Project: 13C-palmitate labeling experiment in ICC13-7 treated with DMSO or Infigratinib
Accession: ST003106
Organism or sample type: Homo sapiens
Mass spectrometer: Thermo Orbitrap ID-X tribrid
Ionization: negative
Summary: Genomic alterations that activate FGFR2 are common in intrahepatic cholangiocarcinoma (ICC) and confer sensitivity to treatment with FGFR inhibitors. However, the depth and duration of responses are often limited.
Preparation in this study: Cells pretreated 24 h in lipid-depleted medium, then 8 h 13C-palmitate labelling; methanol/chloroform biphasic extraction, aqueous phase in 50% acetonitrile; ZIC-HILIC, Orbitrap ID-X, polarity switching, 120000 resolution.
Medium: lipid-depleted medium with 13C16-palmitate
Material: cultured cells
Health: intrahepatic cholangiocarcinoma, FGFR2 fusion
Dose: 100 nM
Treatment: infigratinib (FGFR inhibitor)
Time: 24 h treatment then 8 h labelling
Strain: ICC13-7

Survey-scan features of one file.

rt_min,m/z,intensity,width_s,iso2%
6.65,132.012,1.4e6,7,3
6.65,134.047,5.7e5,6,-
6.65,184.020,1.1e5,19,-
6.65,112.015,8.4e4,9,-
6.66,175.043,9.5e5,5,15
6.66,124.991,4.8e5,5,-
6.69,124.991,1.4e6,9,-
6.69,116.929,1.2e6,5,-
6.69,178.051,4.0e5,5,-
6.69,128.035,3.6e5,4,-
6.69,193.054,2.5e5,10,-
6.69,180.058,2.4e5,11,-
6.69,145.073,1.2e5,14,-
6.70,130.051,3.3e5,8,-
6.70,103.040,2.6e5,7,-
6.73,128.035,1.2e6,7,2
6.73,132.012,1.1e6,7,-
6.73,134.047,9.3e5,5,-
6.73,136.040,6.1e5,3,-
6.73,89.025,2.2e5,9,-
6.73,176.043,2.1e5,49,-
6.73,152.002,2.0e5,12,6
6.73,329.133,1.7e5,9,-
6.73,172.991,1.4e5,9,-
6.73,112.052,8.6e4,5,-
6.74,132.013,1.0e6,8,-
6.74,130.051,2.0e5,7,-
6.77,76.970,1.7e6,9,-
6.77,132.012,1.0e6,7,-
6.77,136.040,6.7e5,5,-
6.77,178.051,2.5e5,7,-
6.77,168.067,2.1e5,13,-
6.77,117.929,1.6e5,16,-
6.77,115.076,1.0e5,28,-
6.78,132.012,1.3e6,9,-
6.78,116.929,1.3e6,9,-
6.78,134.047,9.3e5,5,-
6.78,112.052,3.0e5,5,-
6.78,103.040,2.7e5,13,-
6.78,181.051,1.8e5,9,-
6.78,134.895,1.8e5,18,-
6.78,178.844,1.4e5,5,-
6.78,142.917,1.4e5,5,-
6.78,140.919,1.3e5,5,-
6.78,136.020,1.2e5,5,-
6.78,114.936,1.1e5,23,-
6.78,180.041,8.1e4,12,-
6.81,128.035,1.4e6,5,1
6.81,132.012,7.4e5,7,-
6.81,180.842,1.5e5,5,-
6.81,142.917,1.1e5,7,-
6.81,77.970,8.6e4,208,-
6.82,175.043,1.7e6,5,-
6.82,134.047,4.2e5,5,-
6.82,130.051,3.0e5,7,11
6.82,141.924,9.3e4,13,-
6.82,135.029,9.3e4,5,-
6.84,134.047,8.5e5,9,-
6.84,300.028,1.8e5,14,-
6.84,178.844,1.7e5,7,-
6.84,181.051,1.7e5,9,-
6.84,180.842,1.5e5,9,-
6.84,189.058,1.2e5,5,-
6.84,213.078,9.8e4,190,-
6.84,449.163,9.0e4,16,-
6.86,175.043,1.3e6,5,-
6.86,132.012,6.3e5,9,-
6.86,134.047,2.8e5,5,-
6.86,130.051,2.0e5,5,-
6.86,136.020,8.3e4,11,-
6.88,112.052,8.2e5,7,-
6.88,383.154,2.7e5,30,-
6.88,298.030,1.6e5,16,-
6.88,456.202,1.3e5,16,-
6.88,152.002,1.3e5,5,-
6.88,189.034,1.0e5,11,-
6.88,180.058,9.3e4,7,-
6.90,116.929,1.1e6,9,-
6.90,142.917,1.4e5,11,-
6.92,112.052,1.1e6,7,-
6.92,114.936,1.0e5,9,-
6.92,662.297,8.1e4,35,-
6.94,132.013,4.4e5,7,-
6.94,116.928,3.7e5,9,-
6.94,176.043,2.0e5,7,-
6.94,187.042,1.8e5,5,-
6.94,140.919,1.1e5,9,-
6.96,112.052,1.2e6,7,-
6.96,91.040,7.3e5,14,-
6.96,134.047,3.6e5,9,-
6.96,189.058,2.8e5,9,-
6.96,193.054,2.2e5,16,-
6.96,95.980,1.7e5,187,-
6.96,122.976,1.3e5,7,-
6.96,71.014,1.1e5,66,-
6.98,175.043,1.2e6,5,-
6.98,128.036,9.9e4,8,-
7.00,219.107,1.4e6,52,-
7.00,116.929,1.2e6,9,-
7.00,599.251,5.2e5,38,-
7.00,132.012,3.8e5,7,-
7.00,181.051,1.7e5,5,-
7.00,152.002,1.4e5,7,-
7.00,87.045,9.5e4,30,-
7.00,611.251,9.3e4,47,-
7.00,180.041,8.4e4,19,-
7.00,86.025,8.2e4,33,-
7.02,112.052,1.5e6,9,-
7.02,176.043,2.3e5,9,-
7.02,114.936,1.2e5,9,-
7.04,116.929,1.2e6,14,-
7.04,189.058,3.2e5,9,-
7.04,89.025,2.5e5,12,-
7.04,227.090,1.6e5,45,-
7.04,168.067,1.5e5,35,-
7.04,122.976,9.3e4,5,-
7.04,91.059,8.8e4,23,-
7.05,187.042,4.5e5,5,-
7.05,124.991,1.8e5,10,-
7.05,186.046,8.6e4,9,-
7.08,329.133,1.2e6,21,1
7.08,299.122,7.6e5,21,-
7.08,437.214,2.5e5,28,-
7.08,220.108,1.4e5,52,-
7.08,600.255,9.1e4,19,-
7.09,175.043,1.5e6,5,-
7.09,132.012,2.7e5,9,-
7.09,130.051,2.0e5,12,-
7.09,124.991,1.8e5,5,-
7.12,181.051,1.1e5,5,-
7.12,117.929,1.0e5,24,-
7.12,122.976,9.4e4,9,-
7.12,218.106,8.1e4,35,-
7.13,187.042,5.3e5,5,-
7.13,132.012,3.0e5,17,-
7.13,103.040,1.6e5,17,-
7.16,112.052,7.1e5,13,-
7.16,124.991,4.8e5,9,-
7.16,184.020,8.8e4,9,-
7.17,187.042,3.8e5,5,-
7.20,186.046,2.5e5,7,-
7.20,176.043,1.9e5,12,-
7.20,189.058,1.5e5,7,-
7.20,177.040,1.3e5,14,-
7.20,152.002,1.3e5,16,9
7.20,181.051,1.1e5,9,-
7.20,485.197,1.0e5,31,-
7.21,128.035,1.1e5,7,-
7.21,130.051,1.0e5,7,-
7.24,76.970,1.5e6,9,-
7.24,116.929,1.0e6,9,-
7.24,91.040,2.0e5,9,-
7.24,103.015,8.2e4,5,-
7.25,187.042,1.3e6,7,-
7.25,186.046,2.8e5,5,-
7.28,124.991,5.5e5,9,-
7.28,401.165,2.4e5,21,-
7.28,176.047,2.3e5,16,-
7.28,103.040,1.5e5,14,-
7.28,87.009,1.1e5,28,-
7.29,175.043,1.5e6,5,1
7.29,134.895,1.5e5,6,-
7.29,114.936,1.2e5,16,-
7.32,187.042,1.6e6,7,-
7.32,103.015,5.4e5,7,-
7.32,371.154,2.6e5,24,-
7.32,413.165,1.8e5,31,-
7.33,175.043,1.4e6,5,1
7.33,186.046,3.4e5,7,3
7.36,116.929,9.1e5,12,-
7.36,124.991,6.8e5,7,-
7.36,157.077,4.1e5,9,-
7.36,176.043,1.6e5,7,-
7.36,94.981,1.6e5,16,-
7.36,316.121,1.5e5,35,-
7.36,309.113,1.3e5,33,-
7.37,175.043,1.3e6,5,-
7.37,124.991,2.7e5,9,-
7.37,128.035,1.2e5,9,-
7.37,132.012,9.1e4,5,-
7.39,186.046,4.7e5,5,2
7.39,122.976,9.2e4,12,-
7.41,116.929,1.0e6,9,-
7.41,103.015,9.0e5,12,1
7.41,134.895,1.9e5,9,-
7.41,152.002,1.4e5,8,-
7.43,587.251,7.1e5,33,-
7.45,175.043,1.2e6,5,-
7.45,186.046,2.6e5,8,-
7.45,160.062,8.9e4,5,-
7.47,76.970,1.4e6,9,-
7.47,333.091,8.9e5,19,-
7.47,228.127,5.7e5,19,-
7.47,290.105,3.6e5,21,-
7.47,176.043,1.7e5,7,-
7.47,467.187,1.2e5,28,-
7.47,152.002,1.1e5,7,-
7.47,103.040,1.1e5,12,-
7.47,291.097,1.0e5,23,-
7.49,116.929,8.9e5,7,-
